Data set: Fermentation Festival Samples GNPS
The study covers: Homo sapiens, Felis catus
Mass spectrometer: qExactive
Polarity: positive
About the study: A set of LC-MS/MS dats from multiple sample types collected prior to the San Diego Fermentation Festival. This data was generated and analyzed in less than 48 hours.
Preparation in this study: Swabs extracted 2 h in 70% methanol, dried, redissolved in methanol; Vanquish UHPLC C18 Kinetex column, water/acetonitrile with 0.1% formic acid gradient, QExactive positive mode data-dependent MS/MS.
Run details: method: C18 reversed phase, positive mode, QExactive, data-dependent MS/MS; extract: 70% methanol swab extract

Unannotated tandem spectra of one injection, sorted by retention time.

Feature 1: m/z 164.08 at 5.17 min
-----
105.0338|0.056
106.0371|0.144
110.0687|0.007
113.9637|0.043
116.9665|0.027
117.9663|0.045
119.0493|0.080
120.0526|0.302
131.9740|0.007
133.8229|0.006
139.9818|0.057
140.9819|0.200
164.0786|1.000
-----

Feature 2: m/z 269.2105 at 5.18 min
-----
105.0338|0.034
107.0857|0.146
109.1014|0.150
111.0807|0.047
113.0962|0.136
119.0860|0.040
121.1013|0.233
123.1169|0.120
125.0961|0.461
131.0855|0.046
133.1011|0.054
135.0806|0.066
135.1166|0.148
137.0959|0.034
141.0909|0.037
141.1272|0.312
149.0961|0.052
149.1322|0.089
153.1271|0.045
155.1064|1.000
159.1173|0.044
163.1116|0.037
191.1786|0.043
205.1948|0.099
215.1792|0.069
223.2051|0.214
233.1895|0.106
251.2006|0.145
-----

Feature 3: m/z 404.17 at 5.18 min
-----
105.0338|0.634
107.0858|0.011
109.1013|0.042
149.0596|1.000
177.0544|0.062
221.0805|0.168
229.1435|0.010
261.2209|0.018
-----

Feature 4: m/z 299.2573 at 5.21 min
-----
103.0755|0.016
105.0339|0.020
107.0859|0.044
109.1014|0.378
111.0804|0.019
111.1170|0.133
119.0855|0.043
121.1014|0.052
123.1169|0.196
125.0961|0.026
125.1325|0.055
133.1011|0.052
135.1165|0.053
137.1323|0.120
139.1116|0.042
141.1269|0.021
147.1168|0.040
149.1326|0.044
151.1112|0.020
151.1479|0.044
153.1274|0.021
155.1423|0.015
207.2105|0.020
235.2045|0.017
243.2318|0.190
245.2261|0.021
263.2010|0.020
299.2575|1.000
-----

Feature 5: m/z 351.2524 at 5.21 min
-----
105.0701|0.220
107.0858|0.355
109.0650|0.110
109.1013|0.273
111.0803|0.070
119.0856|0.184
121.1013|0.145
123.1169|0.108
125.0962|0.186
131.0858|0.061
133.1011|0.312
135.0805|0.074
135.1168|0.173
147.1165|0.226
149.1325|0.129
151.1116|1.000
161.1322|0.250
163.1479|0.074
165.1272|0.199
171.1167|0.109
175.1479|0.096
179.1428|0.132
231.2098|0.168
241.1949|0.094
249.2211|0.137
259.2047|0.091
277.2158|0.523
351.2518|0.079
-----

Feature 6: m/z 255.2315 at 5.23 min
-----
101.0600|0.073
107.0858|0.598
109.1014|0.562
111.0805|0.298
111.1169|0.240
113.0599|0.120
115.0755|0.110
115.1116|0.029
121.1012|0.903
123.1169|0.304
125.0597|0.108
125.0961|0.328
125.1327|0.043
129.0909|0.068
135.1167|1.000
137.1326|0.160
139.1115|0.452
149.1323|0.826
153.1270|0.308
163.1477|0.639
167.1429|0.176
177.1635|0.175
181.1580|0.135
191.1781|0.077
209.1898|0.084
219.2103|0.741
237.1838|0.038
237.2203|0.192
-----

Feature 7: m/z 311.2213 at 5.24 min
-----
107.0493|0.133
107.0857|0.281
109.1013|0.333
119.0856|0.223
121.1012|0.324
123.1168|0.134
125.0961|1.000
131.0853|0.175
133.1009|0.143
135.0802|0.148
135.1168|0.207
137.0960|0.248
139.1116|0.208
145.1009|0.171
149.0959|0.263
151.1115|0.342
159.1165|0.142
163.1115|0.271
167.1067|0.349
177.1271|0.300
181.1223|0.156
191.1429|0.132
209.1166|0.131
229.1943|0.152
247.2053|0.403
257.1895|0.154
275.2000|0.480
293.2104|0.638
-----

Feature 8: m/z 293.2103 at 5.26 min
-----
105.0702|0.342
107.0492|0.168
107.0857|0.588
109.0650|0.163
109.1015|0.280
119.0856|0.347
121.1013|0.239
123.0805|0.123
123.1169|0.125
125.0961|0.548
131.0855|0.178
133.1012|0.353
135.0803|0.168
135.1166|0.196
137.0963|0.147
145.1012|0.178
147.1167|0.281
149.0959|1.000
151.1117|0.379
159.1167|0.228
163.1116|0.346
177.1275|0.245
179.1427|0.665
229.1945|0.133
247.2049|0.331
257.1894|0.147
275.2000|0.772
293.2099|0.996
-----

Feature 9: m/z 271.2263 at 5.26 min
-----
105.0701|0.072
107.0858|0.141
109.1014|1.000
111.1171|0.266
119.0856|0.107
121.1013|0.319
123.1169|0.432
125.0959|0.044
125.1321|0.059
133.1011|0.235
135.1167|0.566
137.0958|0.054
137.1323|0.238
139.1115|0.050
143.1429|0.070
147.1167|0.201
149.1321|0.077
151.1114|0.073
151.1480|0.174
153.1271|0.047
161.1323|0.190
165.1275|0.059
175.1482|0.106
207.2106|0.270
217.1948|0.335
225.2207|0.054
235.2052|0.169
271.2286|0.115
-----

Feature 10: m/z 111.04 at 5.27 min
-----
106.4999|1.000
-----

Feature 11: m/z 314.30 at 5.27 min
-----
107.0862|0.030
109.1013|0.087
111.1170|0.015
119.0858|0.011
120.0893|0.012
121.1010|0.044
123.1168|0.045
134.1044|0.016
135.1169|0.048
137.1323|0.017
141.1270|0.040
142.1303|0.046
149.0592|0.056
149.1316|0.012
163.1116|0.013
169.1223|0.018
170.1254|0.034
232.2139|0.037
250.2234|0.070
254.2836|0.054
266.2838|0.035
268.2992|0.259
278.2197|0.043
278.2839|0.082
279.2311|0.011
279.2688|0.017
284.2942|1.000
296.2942|0.825
-----

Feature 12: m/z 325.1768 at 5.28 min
-----
110.9843|0.030
138.9790|0.301
156.9895|1.000
213.0520|0.207
-----

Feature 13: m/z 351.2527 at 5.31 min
-----
105.0700|0.443
107.0858|0.740
109.0649|0.095
109.1014|0.428
119.0857|0.388
121.1012|0.388
123.0055|0.330
123.1171|0.166
125.0961|0.312
131.0856|0.092
133.1011|0.638
135.0802|0.181
135.1167|0.506
147.1163|0.382
149.1326|0.304
151.1115|1.000
161.1326|0.482
163.1478|0.177
164.9949|0.176
165.1272|0.227
171.1166|0.255
175.1477|0.148
179.1429|0.254
241.1959|0.095
249.2221|0.183
259.2050|0.148
277.2159|0.953
351.2498|0.271
-----

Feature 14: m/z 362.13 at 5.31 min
-----
105.0337|1.000
106.0370|0.072
107.0396|0.011
163.0751|0.433
164.0785|0.138
165.0808|0.082
179.0012|0.046
197.0118|0.165
215.0223|0.048
237.0433|0.017
295.0852|0.010
341.0690|0.038
359.0795|0.024
-----

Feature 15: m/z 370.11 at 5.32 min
-----
105.0337|1.000
106.0371|0.031
130.9790|0.030
148.9893|0.012
150.9838|0.019
163.0751|0.526
164.0786|0.026
182.9737|0.022
209.0260|0.010
235.0047|0.085
253.0153|0.126
278.2188|0.014
311.0580|0.012
317.0100|0.023
339.0304|0.015
357.0414|0.065
-----

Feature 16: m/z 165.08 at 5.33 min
-----
105.0338|0.834
106.0372|0.802
107.0396|0.949
109.1015|0.019
116.9663|0.012
121.1017|0.010
141.9783|0.115
147.1165|0.017
165.0809|1.000
-----

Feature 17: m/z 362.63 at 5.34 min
-----
105.0337|1.000
106.0371|0.136
107.0394|0.013
163.0751|0.437
164.0785|0.171
165.0808|0.095
179.0012|0.036
197.0119|0.165
198.0154|0.015
215.0223|0.051
237.0431|0.017
295.0850|0.011
341.0692|0.032
359.0795|0.023
-----

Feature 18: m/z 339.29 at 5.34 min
-----
105.0338|0.059
107.0857|0.316
109.1014|0.604
111.0806|0.117
111.1171|0.204
113.0961|0.023
121.1013|0.661
123.1169|0.205
125.0960|0.121
133.1010|0.033
135.1168|0.507
137.1321|0.061
139.1117|0.117
147.1160|0.023
149.1325|0.246
151.1479|0.068
153.1275|0.086
163.1478|0.095
165.1638|0.027
167.1429|0.026
177.1636|0.064
181.1582|0.026
191.1791|0.030
247.2408|0.062
265.2515|0.080
303.2313|0.025
321.2414|0.061
339.2889|1.000
-----

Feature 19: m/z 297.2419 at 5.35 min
-----
107.0858|0.397
109.1014|0.423
119.0858|0.077
121.1013|0.411
123.1169|0.327
125.0961|1.000
133.1012|0.103
135.0806|0.092
135.1167|0.353
137.1325|0.116
139.1117|0.217
141.1272|0.342
147.1166|0.100
149.1320|0.093
153.0909|0.092
153.1270|0.152
159.1166|0.074
161.1322|0.094
169.1585|0.209
171.1015|0.187
173.1319|0.073
183.1377|0.765
189.1116|0.288
233.2263|0.104
243.2098|0.151
251.2365|0.322
261.2209|0.273
279.2312|0.440
-----

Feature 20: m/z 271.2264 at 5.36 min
-----
101.0963|0.126
105.0701|0.132
107.0858|0.280
109.1014|1.000
111.0807|0.234
111.1170|0.454
113.0963|0.229
119.0856|0.235
121.1012|0.470
123.1169|0.700
125.1322|0.130
133.1011|0.495
135.1167|0.649
137.1323|0.547
139.1118|0.149
147.1166|0.515
149.1324|0.274
151.1115|0.143
151.1481|0.230
153.1272|0.176
161.1321|0.414
165.1274|0.160
175.1474|0.193
207.2104|0.430
217.1947|0.613
225.2206|0.316
235.2053|0.262
271.2255|0.409
-----

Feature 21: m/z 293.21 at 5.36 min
-----
105.0699|0.070
107.0857|0.079
109.1013|0.068
119.0855|0.065
121.1017|0.064
123.0808|0.068
123.1168|0.035
125.0598|0.080
125.0963|0.040
131.0856|0.049
133.1008|0.071
135.0802|0.069
135.1167|0.049
137.0959|0.044
141.1271|0.037
145.1008|0.048
147.1167|0.063
149.0597|0.036
149.0962|0.065
151.1116|0.127
159.1162|0.052
163.1117|0.053
173.1322|0.048
177.1278|0.061
193.1587|0.050
247.2056|0.254
275.1998|0.164
293.2086|1.000
-----

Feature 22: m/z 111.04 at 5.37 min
-----
105.1365|1.000
-----

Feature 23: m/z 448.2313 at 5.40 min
-----
105.0337|0.334
149.0596|0.427
163.0751|1.000
-----

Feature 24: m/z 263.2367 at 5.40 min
-----
105.0702|0.174
107.0856|0.184
109.1014|0.593
113.0964|0.038
119.0856|0.223
121.1012|0.348
123.1169|0.364
133.1011|0.334
135.1165|0.218
137.1323|0.149
147.1165|0.259
149.1325|0.246
151.1119|0.036
151.1485|0.120
161.1322|0.292
163.1478|0.222
165.1637|0.182
175.1475|0.170
177.1638|0.034
179.1786|0.115
189.1630|0.132
191.1790|0.039
199.0633|0.113
217.0742|0.120
217.1945|0.037
219.2105|0.077
245.2259|0.908
263.2366|1.000
-----

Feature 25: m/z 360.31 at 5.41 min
-----
102.0553|0.042
105.0337|0.370
107.0857|0.011
109.1013|0.013
121.1012|0.024
133.0648|0.012
135.1166|0.017
149.0593|0.018
163.0751|1.000
177.0906|0.022
252.2681|0.029
264.2681|0.257
265.2521|0.094
270.2793|0.012
282.2786|0.369
300.2892|0.065
306.2787|0.023
324.2891|0.070
342.2996|0.102
-----

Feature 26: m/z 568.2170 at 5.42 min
-----
105.0337|0.135
149.0595|1.000
163.0751|0.017
193.0857|0.136
-----

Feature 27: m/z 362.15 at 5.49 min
-----
105.0338|1.000
106.0371|0.079
107.0395|0.015
160.9906|0.021
163.0751|0.493
164.0786|0.163
165.0810|0.100
179.0013|0.108
197.0119|0.163
215.0224|0.033
237.0424|0.012
295.0853|0.025
301.0378|0.019
319.0485|0.024
341.0688|0.033
359.0783|0.011
-----

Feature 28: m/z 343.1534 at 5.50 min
-----
105.0337|1.000
106.0371|0.604
107.0395|0.168
163.0751|0.837
164.0786|0.822
165.0809|0.611
-----

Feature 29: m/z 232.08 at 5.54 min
-----
105.0338|1.000
106.0370|0.030
160.9901|0.017
163.0751|0.076
179.0012|0.121
197.0119|0.590
198.0150|0.018
215.0223|0.200
-----

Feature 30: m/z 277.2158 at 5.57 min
-----
105.0701|0.505
107.0858|0.686
109.0650|0.214
109.1014|0.430
117.0698|0.111
119.0856|0.367
121.1014|0.367
123.1171|0.162
125.0962|0.207
131.0856|0.173
133.1011|0.571
135.0804|0.136
135.1167|0.276
143.0854|0.105
147.1167|0.374
149.1323|0.226
151.1115|1.000
157.1013|0.115
161.1322|0.302
163.1477|0.121
165.1273|0.387
171.1165|0.168
175.1476|0.138
179.1426|0.179
213.0791|0.143
231.2106|0.201
259.2052|0.130
277.2158|0.934
-----

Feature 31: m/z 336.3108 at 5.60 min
-----
107.0705|0.047
111.1170|0.024
113.1328|0.012
133.0859|0.337
151.0963|1.000
197.0126|0.017
295.0852|0.016
319.2821|0.045
332.1375|0.021
334.1530|0.050
-----

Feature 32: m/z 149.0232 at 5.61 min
-----
105.0337|0.202
111.0442|0.013
121.0284|0.155
149.0232|1.000
-----

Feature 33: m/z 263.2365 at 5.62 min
-----
105.0701|0.146
107.0857|0.195
109.1014|0.610
111.0804|0.044
119.0856|0.199
121.1012|0.312
123.1168|0.344
133.1011|0.377
135.1167|0.235
137.0958|0.046
137.1322|0.126
147.1167|0.299
149.1323|0.257
151.1478|0.100
161.1322|0.300
163.1479|0.212
165.1636|0.161
175.1478|0.227
177.1632|0.060
179.1791|0.116
189.1634|0.141
199.0641|0.091
203.1790|0.045
217.0745|0.069
217.1950|0.059
219.2103|0.059
245.2259|0.994
263.2364|1.000
-----

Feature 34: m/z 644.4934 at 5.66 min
-----
111.1170|0.081
113.1326|0.026
117.0911|0.128
121.0650|0.014
131.0701|0.043
133.0858|1.000
135.1014|0.018
161.1172|0.011
169.1956|0.012
175.0963|0.016
177.1119|0.215
221.1384|0.016
393.3515|0.016
411.3625|0.032
429.3724|0.011
447.3442|0.027
-----

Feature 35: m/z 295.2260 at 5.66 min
-----
105.0701|0.420
107.0857|0.587
109.0648|0.236
109.1017|0.292
117.0701|0.138
119.0856|0.327
121.1012|0.441
123.0805|0.199
125.0959|0.299
133.1010|0.470
135.0804|0.135
135.1168|0.375
137.0595|0.157
147.1166|0.337
149.1319|0.326
151.1116|0.994
153.1269|0.166
161.1321|0.596
163.1472|0.238
171.1168|0.197
175.1480|0.176
179.1435|0.227
185.1321|0.183
231.2102|0.206
241.1951|0.166
249.2218|0.282
259.2050|0.183
277.2154|1.000
-----

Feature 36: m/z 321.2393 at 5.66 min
-----
107.0858|0.014
239.1308|0.051
257.1419|0.727
275.1524|1.000
293.1635|0.072
298.1372|0.017
303.2305|0.054
321.2397|0.317
-----

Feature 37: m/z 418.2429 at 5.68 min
-----
113.0234|0.010
123.0076|0.095
141.0180|0.452
159.0286|0.488
169.0128|0.697
187.0234|1.000
197.0079|0.026
197.0805|0.034
215.0182|0.338
225.0753|0.091
243.0859|0.086
271.0805|0.055
271.1535|0.011
299.1485|0.020
-----

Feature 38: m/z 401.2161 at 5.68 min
-----
113.0235|0.030
115.0387|0.014
123.0076|0.237
141.0180|0.873
143.0338|0.013
151.0022|0.018
159.0285|0.713
169.0128|0.942
187.0234|1.000
197.0078|0.032
197.0806|0.040
215.0182|0.148
225.0753|0.047
243.0864|0.022
-----

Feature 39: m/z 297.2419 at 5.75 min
-----
107.0858|0.062
109.1014|0.328
119.0855|0.035
121.1012|0.075
123.1169|0.194
127.1118|0.147
131.0854|0.025
133.1009|0.037
135.1168|0.111
137.1325|0.059
139.1114|0.027
147.1167|0.035
149.1320|0.041
153.1273|0.066
155.1429|0.100
159.1166|0.028
161.1324|0.031
163.1478|0.020
169.1221|1.000
169.1583|0.044
173.1321|0.046
183.1377|0.178
187.1482|0.021
233.2256|0.023
243.2102|0.021
251.2365|0.053
261.2208|0.049
279.2313|0.152
-----

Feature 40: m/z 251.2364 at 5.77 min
-----
107.0857|0.065
109.1014|0.409
111.1171|0.022
121.1013|0.192
123.1168|0.068
135.1168|0.124
137.1320|0.017
139.1116|0.017
141.1273|0.117
149.1326|0.030
151.1481|0.101
153.1271|0.016
155.1429|0.028
163.1481|0.017
169.1585|1.000
183.1746|0.038
195.1743|0.021
233.2262|0.051
251.2366|0.496
-----

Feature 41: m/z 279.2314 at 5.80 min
-----
107.0858|0.532
109.1014|0.484
111.0806|0.152
119.0856|0.092
121.1012|0.514
123.1168|0.196
131.0856|0.142
133.1011|0.094
135.0805|0.113
135.1167|0.635
137.0958|0.074
137.1323|0.134
145.1010|0.079
147.1164|0.094
149.0961|0.139
149.1323|0.176
153.1272|1.000
159.1164|0.092
163.1114|0.079
163.1480|0.081
173.1320|0.089
183.1377|0.212
219.2103|0.088
233.2260|0.139
243.2104|0.141
251.2366|0.100
261.2211|0.186
279.2313|0.191
-----

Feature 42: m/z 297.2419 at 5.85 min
-----
105.0701|0.063
107.0858|0.502
109.1014|0.366
111.0806|0.057
121.1012|1.000
123.1169|0.148
125.0962|0.088
131.0857|0.058
135.1167|0.826
137.1325|0.157
139.0752|0.063
145.1009|0.060
147.1166|0.083
149.0960|0.082
149.1323|0.353
151.1478|0.134
153.1272|0.153
159.1168|0.061
161.1325|0.053
163.1479|0.099
167.1428|0.360
177.1633|0.102
183.1378|0.174
233.2260|0.600
243.2102|0.217
251.2363|0.091
261.2210|0.146
279.2319|0.080
-----

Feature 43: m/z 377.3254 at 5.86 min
-----
107.0706|0.069
107.0857|0.012
111.1171|0.025
113.1326|0.017
127.1483|0.014
133.0858|1.000
151.0964|0.151
177.1118|0.128
195.1225|0.427
261.2211|0.013
271.1981|0.013
354.2030|0.048
359.2955|0.014
372.2104|0.018
-----

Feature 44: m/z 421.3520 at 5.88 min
-----
107.0704|0.023
111.1170|0.042
113.1326|0.024
117.0908|0.019
125.1325|0.020
127.1485|0.015
133.0859|1.000
151.0962|0.068
177.1119|0.111
180.9896|0.076
195.1223|0.063
239.1485|0.110
-----

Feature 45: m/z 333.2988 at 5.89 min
-----
107.0702|0.142
111.1171|0.042
112.9087|0.017
113.1324|0.029
116.9040|0.020
127.1484|0.026
133.0858|0.742
149.0601|0.038
150.0628|0.023
151.0964|1.000
311.3504|0.019
-----

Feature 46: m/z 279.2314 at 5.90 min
-----
105.0700|0.071
107.0857|0.533
109.1014|0.436
111.0805|0.082
119.0856|0.072
121.1013|1.000
123.1166|0.173
131.0852|0.073
135.0802|0.068
135.1166|0.784
137.1321|0.139
147.1165|0.081
149.0231|0.514
149.0956|0.082
149.1323|0.313
151.1478|0.096
153.1269|0.069
159.1166|0.086
161.1324|0.076
163.1117|0.083
163.1476|0.075
167.1426|0.166
169.1221|0.115
173.1323|0.099
233.2258|0.405
243.2101|0.163
261.2206|0.191
279.2312|0.145
-----

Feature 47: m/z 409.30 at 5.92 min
-----
102.0679|0.180
109.1011|0.024
111.0729|0.013
115.0754|0.011
117.0910|0.027
124.0806|0.088
131.0700|0.066
133.0858|1.000
134.0893|0.013
145.1011|0.020
157.1015|0.018
159.1175|0.016
161.1314|0.017
163.0966|0.016
177.1123|0.138
218.7494|0.012
257.0439|0.055
364.9373|0.016
-----

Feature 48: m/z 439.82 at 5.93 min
-----
102.0679|0.083
111.1171|0.036
113.1329|0.011
117.0913|0.031
124.0805|0.045
127.1484|0.011
131.0703|0.033
133.0859|1.000
134.0892|0.216
151.0961|0.040
177.1118|0.189
178.1151|0.040
195.1223|0.041
196.1256|0.012
239.1484|0.097
240.1521|0.075
-----

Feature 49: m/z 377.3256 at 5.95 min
-----
107.0705|0.103
111.1169|0.045
113.1325|0.017
127.1485|0.029
133.0858|1.000
151.0962|0.143
177.1119|0.122
195.1224|0.402
-----

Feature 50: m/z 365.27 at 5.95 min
-----
102.0678|0.132
103.0390|0.013
117.0906|0.016
121.1010|0.019
124.0807|0.067
131.0700|0.036
133.0858|1.000
134.0892|0.035
175.0955|0.012
177.1117|0.121
243.0978|0.014
275.7533|0.013
-----

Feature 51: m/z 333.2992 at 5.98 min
-----
107.0704|0.109
111.1173|0.028
133.0858|0.666
151.0963|1.000
165.1808|0.019
177.0124|0.018
-----
